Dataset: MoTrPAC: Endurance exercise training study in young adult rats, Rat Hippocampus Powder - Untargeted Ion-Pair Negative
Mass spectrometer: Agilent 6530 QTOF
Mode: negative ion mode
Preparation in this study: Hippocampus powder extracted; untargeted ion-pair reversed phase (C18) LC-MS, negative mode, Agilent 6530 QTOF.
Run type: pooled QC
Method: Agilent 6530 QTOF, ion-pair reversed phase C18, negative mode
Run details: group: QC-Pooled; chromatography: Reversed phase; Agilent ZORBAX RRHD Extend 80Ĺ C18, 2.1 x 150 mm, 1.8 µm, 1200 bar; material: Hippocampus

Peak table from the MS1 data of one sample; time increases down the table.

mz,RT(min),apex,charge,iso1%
918.940,5.95,9.8e2,-,-
625.013,5.96,1.3e3,-,-
940.926,5.96,1.2e3,-,-
897.980,5.96,1.1e3,-,-
611.144,5.96,1.0e3,-,-
429.059,5.96,1.0e3,-,-
1038.897,5.96,9.3e2,-,-
1054.868,5.96,9.2e2,-,-
728.795,5.98,2.4e3,-,-
388.065,5.98,1.8e3,1,21
956.677,5.98,1.4e3,-,-
415.103,5.98,9.4e2,-,-
842.736,6.00,3.8e3,-,-
646.783,6.00,2.6e3,-,-
800.003,6.00,1.4e3,-,-
946.730,6.00,9.4e2,-,-
762.732,6.01,1.6e3,-,-
664.757,6.01,1.2e3,-,-
958.972,6.01,1.0e3,-,-
630.818,6.03,4.1e3,-,-
858.701,6.05,1.2e3,-,-
848.754,6.06,1.3e3,-,-
548.807,6.06,1.1e3,-,-
962.694,6.08,1.7e3,-,-
336.887,6.08,1.0e3,-,-
553.139,6.10,1.9e3,1,23
434.865,6.11,1.9e3,-,-
124.992,6.11,1.7e3,-,-
554.826,6.11,1.2e3,-,-
540.056,6.13,1.1e3,-,-
456.011,6.15,2.7e3,-,-
864.718,6.15,2.3e3,-,-
750.778,6.15,2.1e3,-,-
137.892,6.16,1.8e3,-,-
766.741,6.16,1.5e3,-,-
155.865,6.16,1.2e3,-,-
957.970,6.18,4.2e3,-,-
399.949,6.18,1.3e3,-,-
132.900,6.20,2.8e3,-,-
153.869,6.20,1.7e3,-,-
99.926,6.20,1.2e3,-,-
652.800,6.21,1.9e3,-,-
458.008,6.23,1.8e3,-,-
457.012,6.23,1.1e3,-,-
870.732,6.23,1.1e3,-,-
694.893,6.25,1.7e3,-,-
378.981,6.25,1.1e3,-,-
574.935,6.25,1.1e3,-,-
814.854,6.25,9.5e2,-,-
808.837,6.25,9.2e2,-,-
956.975,6.26,3.0e3,-,-
596.917,6.26,1.5e3,-,-
688.880,6.26,9.1e2,-,-
476.958,6.28,2.1e3,-,-
357.000,6.28,1.0e3,-,-
976.904,6.28,9.4e2,-,-
259.023,6.30,4.0e3,1,16
358.949,6.30,1.9e3,-,-
604.103,6.30,1.3e3,-,-
1019.000,6.31,2.0e3,1,24
1061.092,6.31,1.9e3,1,32
541.035,6.31,1.8e3,1,34
850.929,6.31,1.2e3,-,-
1012.984,6.31,1.2e3,-,-
412.032,6.31,1.2e3,-,-
1181.051,6.31,1.0e3,-,-
736.987,6.33,1.8e3,-,-
899.038,6.33,1.8e3,1,30
921.022,6.33,1.6e3,-,-
694.042,6.33,1.3e3,-,-
1034.966,6.33,1.2e3,-,-
660.992,6.33,1.2e3,-,-
752.954,6.33,9.7e2,-,-
197.808,6.35,3.0e3,-,-
856.946,6.35,1.8e3,-,-
199.806,6.35,1.0e3,-,-
152.002,6.35,1.0e3,-,-
758.969,6.36,1.7e3,1,45
152.004,6.36,1.1e3,-,-
647.111,6.45,1.3e3,-,-
387.080,6.46,9.2e2,-,-
1011.031,6.53,2.2e3,-,-
549.060,6.53,1.1e3,-,-
419.049,6.55,2.2e3,-,-
406.317,6.55,2.0e3,-,-
425.064,6.58,9.9e2,-,-
423.089,6.60,1.1e3,-,-
201.038,6.61,2.5e3,-,-
116.929,6.63,3.0e3,-,-
191.020,6.63,2.1e3,-,-
203.083,6.63,2.0e3,-,-
205.078,6.63,1.8e3,-,-
463.042,6.63,1.3e3,-,-
409.166,6.63,9.1e2,-,-
397.078,6.66,9.2e2,-,-
453.022,6.68,1.6e3,-,-
96.970,6.68,1.4e3,-,-
253.050,6.68,1.2e3,-,-
647.013,6.68,1.1e3,-,-
431.037,6.70,4.0e3,-,-
819.025,6.70,2.7e3,-,-
259.022,6.70,2.2e3,-,-
477.014,6.70,1.9e3,-,-
991.042,6.70,1.8e3,-,-
744.992,6.70,1.6e3,-,-
1013.021,6.70,1.4e3,-,-
938.981,6.70,1.1e3,-,-
461.048,6.70,9.3e2,-,-
590.106,6.70,9.0e2,-,-
625.032,6.71,4.1e3,1,22
552.984,6.71,3.1e3,-,-
797.045,6.71,2.3e3,-,-
844.954,6.71,2.2e3,-,-
822.973,6.71,2.2e3,-,-
991.036,6.71,2.0e3,-,-
1038.948,6.71,2.0e3,-,-
484.960,6.71,1.9e3,-,-
866.937,6.71,1.6e3,-,-
1185.030,6.71,1.5e3,-,-
942.935,6.71,1.5e3,-,-
672.941,6.71,1.5e3,-,-
268.981,6.71,1.4e3,-,-
1142.945,6.71,1.3e3,-,-
964.917,6.71,1.3e3,-,-
1060.931,6.71,1.2e3,-,-
985.014,6.71,9.6e2,-,-
462.978,6.73,4.2e3,-,-
1091.001,6.73,4.0e3,1,64
634.993,6.73,4.0e3,1,19
925.005,6.73,3.8e3,1,42
1022.984,6.73,3.5e3,1,30
724.995,6.73,3.0e3,-,-
746.978,6.73,3.0e3,-,-
918.991,6.73,2.9e3,-,-
1112.984,6.73,2.8e3,1,32
300.048,6.73,2.6e3,-,-
897.007,6.73,2.5e3,-,-
1119.000,6.73,2.3e3,-,-
1016.967,6.73,2.2e3,-,-
440.990,6.73,1.7e3,-,-
574.967,6.73,1.6e3,-,-
1134.969,6.73,1.5e3,1,37
666.059,6.73,1.4e3,-,-
754.952,6.73,1.4e3,-,-
1194.997,6.73,1.3e3,-,-
1136.926,6.73,1.3e3,-,-
994.983,6.73,1.1e3,-,-
1056.916,6.73,1.0e3,-,-
592.936,6.73,1.0e3,-,-
560.952,6.73,1.0e3,-,-
862.928,6.73,9.7e2,-,-
1110.995,6.73,9.7e2,-,-
656.974,6.75,4.2e3,-,-
78.960,6.75,3.5e3,-,-
850.970,6.75,3.0e3,-,-
752.993,6.75,2.6e3,-,-
940.975,6.75,1.9e3,-,-
946.989,6.75,1.9e3,-,-
678.958,6.75,1.7e3,-,-
386.985,6.75,1.7e3,-,-
346.296,6.75,1.5e3,-,-
1075.034,6.75,1.4e3,-,-
1044.961,6.75,1.3e3,-,-
948.948,6.75,1.3e3,-,-
872.953,6.75,1.3e3,-,-
768.960,6.75,1.2e3,-,-
1120.956,6.75,1.2e3,-,-
917.006,6.75,1.2e3,-,-
350.978,6.75,1.1e3,-,-
59.015,6.75,1.0e3,-,-
970.928,6.75,9.2e2,-,-
848.112,6.76,2.9e3,-,-
650.957,6.76,1.6e3,-,-
1037.934,6.76,1.4e3,-,-
1136.938,6.76,1.2e3,-,-
470.999,6.76,1.1e3,-,-
1042.108,6.76,9.8e2,-,-
494.045,6.76,9.6e2,-,-
962.949,6.76,9.1e2,-,-
485.015,6.78,1.9e3,-,-
580.982,6.78,1.1e3,-,-
834.241,6.78,1.1e3,-,-
1024.043,6.78,9.5e2,-,-
676.098,6.80,2.9e3,-,-
491.033,6.80,2.8e3,-,-
393.075,6.80,1.9e3,-,-
103.041,6.80,1.7e3,-,-
417.047,6.80,1.4e3,-,-
655.119,6.80,1.2e3,-,-
870.093,6.80,1.1e3,-,-
776.936,6.80,1.1e3,-,-
672.186,6.80,1.1e3,-,-
1040.033,6.80,9.9e2,-,-
957.963,6.80,9.9e2,-,-
389.096,6.81,3.0e3,-,-
504.084,6.81,2.1e3,-,-
395.006,6.81,2.0e3,-,-
423.066,6.81,1.8e3,-,-
411.079,6.81,1.8e3,-,-
409.054,6.81,1.4e3,-,-
439.029,6.81,1.2e3,-,-
698.079,6.81,1.0e3,-,-
191.020,6.81,9.3e2,-,-
217.084,6.83,1.6e3,-,-
507.003,6.83,1.3e3,-,-
445.052,6.83,1.2e3,-,-
518.082,6.83,1.2e3,-,-
130.944,6.85,1.8e3,-,-
116.929,6.85,1.6e3,-,-
178.844,6.85,1.2e3,-,-
80.917,6.85,1.2e3,-,-
180.843,6.85,1.2e3,-,-
1001.917,6.85,1.1e3,-,-
132.924,6.85,1.1e3,-,-
595.041,6.85,1.1e3,-,-
500.071,6.86,4.0e3,-,-
672.086,6.86,1.7e3,-,-
78.920,6.86,1.4e3,-,-
360.014,6.86,9.4e2,-,-
732.026,6.88,9.5e2,-,-
498.978,6.88,9.4e2,-,-
440.052,6.90,2.4e3,-,-
695.093,6.90,2.3e3,-,-
473.101,6.90,2.2e3,-,-
560.022,6.90,1.7e3,-,-
328.059,6.90,1.2e3,-,-
476.995,6.90,1.2e3,-,-
366.027,6.91,2.7e3,-,-
388.009,6.91,1.8e3,-,-
733.057,6.91,1.6e3,-,-
283.001,6.91,1.4e3,-,-
1087.020,6.91,1.3e3,-,-
244.960,6.93,4.1e3,-,-
416.975,6.93,3.0e3,-,-
324.088,6.93,2.9e3,-,-
304.982,6.93,2.8e3,-,-
550.949,6.93,1.9e3,-,-
656.923,6.93,1.9e3,-,-
544.933,6.93,1.8e3,-,-
755.040,6.93,1.7e3,1,43
678.904,6.93,1.4e3,-,-
790.898,6.93,1.4e3,-,-
662.941,6.93,9.8e2,-,-
252.018,6.93,9.6e2,-,-
649.937,6.93,9.1e2,-,-
372.919,6.95,2.5e3,-,-
636.858,6.95,1.8e3,-,-
524.866,6.95,1.7e3,-,-
438.956,6.95,1.5e3,-,-
812.880,6.95,1.1e3,-,-
633.977,6.95,1.1e3,-,-
767.950,6.95,9.1e2,-,-
1031.988,6.96,3.8e3,1,30
618.885,6.96,3.4e3,-,-
178.885,6.96,2.3e3,-,-
448.113,6.96,2.1e3,-,-
864.852,6.96,1.7e3,-,-
422.095,6.96,1.5e3,-,-
470.894,6.96,1.3e3,-,-
684.925,6.96,1.1e3,-,-
460.136,6.96,1.0e3,-,-
658.844,6.96,9.3e2,-,-
562.908,6.96,9.3e2,-,-
288.121,6.98,2.9e3,-,-
752.860,6.98,2.0e3,-,-
602.921,6.98,1.7e3,-,-
850.835,6.98,1.4e3,-,-
212.933,6.98,1.1e3,-,-
708.894,6.98,1.1e3,-,-
582.886,6.98,1.1e3,-,-
502.884,6.98,1.0e3,-,-
738.846,6.98,9.6e2,-,-
722.877,6.98,9.6e2,-,-
774.843,6.98,9.5e2,-,-
736.896,6.98,9.5e2,-,-
908.815,6.98,9.0e2,-,-
378.934,7.00,4.2e3,-,-
490.927,7.00,4.2e3,-,-
356.953,7.00,3.6e3,-,-
730.877,7.00,3.3e3,1,19
512.909,7.00,2.4e3,-,-
446.098,7.00,2.1e3,-,-
624.902,7.00,2.0e3,-,-
476.911,7.00,1.8e3,-,-
984.809,7.00,1.5e3,-,-
468.944,7.00,1.1e3,-,-
110.986,7.01,3.7e3,-,-
222.978,7.01,2.8e3,-,-
610.885,7.01,1.2e3,-,-
716.861,7.01,1.2e3,-,-
604.871,7.01,1.1e3,-,-
872.820,7.01,9.8e2,-,-
640.866,7.03,1.7e3,-,-
506.892,7.05,1.9e3,-,-
364.919,7.05,1.5e3,-,-
528.875,7.06,1.1e3,-,-
498.892,7.06,9.7e2,-,-
550.856,7.06,9.6e2,-,-
738.841,7.08,1.0e3,-,-
672.260,7.13,2.5e3,-,-
1028.026,7.13,1.9e3,-,-
928.123,7.13,1.2e3,-,-
210.911,7.15,3.5e3,-,-
908.073,7.15,2.7e3,1,48
916.034,7.15,1.6e3,-,-
1042.045,7.15,1.6e3,-,-
1050.011,7.15,1.2e3,-,-
1064.028,7.15,1.0e3,-,-
924.042,7.15,9.7e2,-,-
346.296,7.15,9.4e2,-,-
652.046,7.16,3.4e3,-,-
963.158,7.16,2.7e3,1,41
930.051,7.16,2.4e3,-,-
818.060,7.16,2.2e3,-,-
812.042,7.16,2.0e3,1,35
722.059,7.16,1.3e3,-,-
856.098,7.16,1.2e3,-,-
696.011,7.16,1.2e3,-,-
1131.614,7.16,1.1e3,1,58
1065.129,7.18,1.3e3,-,-
1068.623,7.18,1.1e3,2,91
804.042,7.18,1.1e3,-,-
1139.125,7.18,1.1e3,-,-
718.019,7.18,9.9e2,-,-
892.117,7.18,9.6e2,-,-
951.605,7.18,9.1e2,-,-
698.078,7.20,3.7e3,-,-
894.050,7.20,2.7e3,-,-
809.154,7.20,1.2e3,-,-
1082.624,7.20,1.1e3,-,-
730.086,7.20,9.1e2,-,-
638.025,7.21,3.0e3,1,35
1015.639,7.21,2.7e3,2,72
831.123,7.21,2.1e3,-,-
601.078,7.21,2.0e3,2,70
612.068,7.21,2.0e3,-,-
1012.628,7.21,2.0e3,2,89
1071.630,7.21,1.9e3,2,69
874.110,7.21,1.8e3,-,-
700.075,7.21,1.5e3,-,-
686.158,7.21,1.2e3,-,-
943.622,7.21,1.1e3,-,-
1132.113,7.21,1.1e3,-,-
1086.130,7.21,1.0e3,-,-
576.030,7.23,4.3e3,1,29
720.053,7.23,3.9e3,1,28
859.137,7.23,2.8e3,1,33
982.151,7.23,2.6e3,1,42
954.613,7.23,2.1e3,2,74
820.090,7.23,1.7e3,-,-
1064.625,7.23,1.7e3,1,41
802.022,7.23,1.4e3,-,-
880.032,7.23,1.2e3,-,-
902.094,7.23,1.1e3,-,-
800.021,7.23,1.0e3,-,-
726.040,7.25,2.1e3,-,-
270.028,7.25,1.7e3,-,-
674.336,7.25,1.6e3,1,69
408.014,7.25,1.3e3,-,-
508.109,7.25,1.1e3,-,-
826.107,7.25,1.1e3,-,-
289.033,7.25,1.1e3,-,-
766.087,7.25,1.1e3,-,-
952.141,7.26,2.9e3,-,-
96.971,7.26,1.8e3,-,-
1141.106,7.26,1.6e3,-,-
236.024,7.26,1.5e3,-,-
798.026,7.26,1.0e3,-,-
655.993,7.26,9.9e2,-,-
322.045,7.28,3.7e3,-,-
1029.118,7.28,2.7e3,1,43
603.048,7.28,1.7e3,-,-
407.023,7.28,9.3e2,-,-
259.023,7.29,3.3e3,-,-
1023.101,7.29,2.0e3,-,-
1105.110,7.29,1.9e3,1,61
960.080,7.29,1.4e3,-,-
982.019,7.29,1.2e3,-,-
1041.065,7.29,1.1e3,-,-
1042.088,7.29,1.1e3,-,-
604.056,7.31,2.8e3,1,34
863.106,7.31,1.1e3,-,-
426.030,7.31,1.0e3,-,-
1078.086,7.31,9.1e2,-,-
358.948,7.33,1.8e3,-,-
966.095,7.33,1.6e3,1,41
1127.095,7.33,1.4e3,1,55
667.079,7.33,1.3e3,-,-
905.122,7.33,9.6e2,-,-
1064.071,7.34,1.4e3,-,-
927.105,7.34,1.1e3,-,-
423.002,7.36,1.8e3,-,-
549.067,7.36,1.3e3,-,-
527.013,7.36,9.2e2,-,-
404.047,7.38,1.2e3,-,-
982.016,7.39,1.4e3,-,-
502.016,7.39,1.0e3,-,-
602.996,7.39,9.1e2,-,-
505.000,7.41,1.4e3,-,-
580.984,7.41,1.3e3,-,-
